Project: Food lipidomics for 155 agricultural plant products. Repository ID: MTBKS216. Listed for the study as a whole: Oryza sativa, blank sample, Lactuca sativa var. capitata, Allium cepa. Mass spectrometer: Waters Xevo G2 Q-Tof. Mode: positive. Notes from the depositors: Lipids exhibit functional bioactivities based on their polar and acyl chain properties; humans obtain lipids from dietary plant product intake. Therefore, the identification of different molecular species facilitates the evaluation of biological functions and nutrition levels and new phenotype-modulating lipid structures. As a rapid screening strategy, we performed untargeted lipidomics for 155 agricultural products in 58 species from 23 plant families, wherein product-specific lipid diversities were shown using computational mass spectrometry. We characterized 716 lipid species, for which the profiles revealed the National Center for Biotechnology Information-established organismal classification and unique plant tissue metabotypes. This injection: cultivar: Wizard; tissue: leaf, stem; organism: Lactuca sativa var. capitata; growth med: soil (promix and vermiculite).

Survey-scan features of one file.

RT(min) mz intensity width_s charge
13.46 171.142 3.8e2 2 -
13.46 147.932 7.1e2 9 -
13.47 105.954 3.3e2 3 -
13.48 103.955 9.4e2 3 -
13.48 171.151 4.5e2 2 -
13.48 241.206 3.3e2 1 -
13.49 188.956 8.0e2 4 -
13.52 182.984 3.5e2 2 -
13.53 103.958 4.2e2 1 -
13.54 196.999 5.1e2 5 -
13.54 188.965 4.5e2 1 -
13.57 690.481 4.3e2 2 -
13.58 129.101 3.3e2 2 -
13.59 197.113 4.6e2 1 -
13.60 170.129 5.2e2 2 -
13.62 190.958 9.9e2 5 -
13.62 118.089 3.3e2 2 -
13.63 149.931 7.9e2 9 -
13.65 170.129 5.7e2 4 -
13.66 147.931 1.0e3 9 -
13.68 197.001 5.8e2 5 -
13.70 118.085 3.5e2 4 -
13.71 171.152 6.8e2 1 1
13.71 149.932 6.5e2 3 -
13.71 197.005 3.2e2 4 -
13.72 188.957 8.8e2 14 -
13.73 103.954 5.1e2 3 -
13.75 196.999 4.2e2 5 -
13.76 118.085 7.7e2 1 -
13.77 105.953 3.0e2 2 -
13.77 182.985 3.8e2 2 -
13.78 146.974 7.2e2 3 -
13.79 103.956 3.8e2 3 -
13.85 170.127 5.5e2 10 -
13.87 188.955 8.9e2 2 -
13.88 190.960 6.6e2 3 -
13.88 105.951 3.2e2 2 -
13.89 196.997 6.3e2 3 -
13.93 188.958 1.0e3 7 -
13.93 103.954 4.1e2 7 -
13.93 146.975 5.4e2 2 -
13.93 155.975 3.7e2 4 -
13.95 190.958 8.0e2 5 -
13.96 197.000 4.7e2 1 -
13.99 170.128 6.4e2 5 -
13.99 171.151 4.8e2 2 -
13.99 196.996 3.4e2 2 -
14.00 118.091 3.1e2 1 -
14.01 182.984 3.0e2 6 -
14.02 155.971 3.3e2 1 -
14.03 146.974 3.9e2 2 -
14.06 197.000 3.6e2 4 -
14.08 146.981 1.2e3 4 -
14.08 170.130 5.0e2 3 -
14.09 169.132 3.2e2 2 -
14.11 170.127 4.5e2 2 -
14.13 170.134 3.4e2 2 -
14.15 139.048 3.9e2 2 -
14.15 146.983 6.3e2 5 -
14.16 190.959 7.7e2 7 -
14.16 146.977 6.8e2 2 -
14.17 188.962 6.4e2 3 -
14.17 170.131 5.4e2 5 -
14.18 197.006 3.9e2 2 -
14.19 170.126 3.2e2 2 -
14.20 149.930 6.9e2 2 -
14.22 188.963 4.4e2 2 -
14.22 188.952 3.6e2 3 -
14.23 171.149 4.0e2 2 -
14.26 170.128 6.7e2 1 -
14.27 190.956 8.4e2 3 -
14.29 188.960 9.7e2 4 -
14.30 146.982 1.0e3 4 -
14.31 197.003 4.0e2 2 -
14.34 199.003 3.6e2 2 -
14.36 146.978 5.9e2 3 -
14.37 167.014 3.3e2 2 -
14.37 258.122 4.7e2 2 -
14.39 190.955 5.0e2 2 -
14.40 146.982 5.9e2 2 -
14.41 146.976 5.5e2 1 -
14.41 182.995 3.1e2 1 -
14.43 170.128 4.4e2 5 -
14.43 105.953 3.6e2 2 -
14.44 146.981 4.7e2 2 -
14.46 155.974 3.5e2 4 -
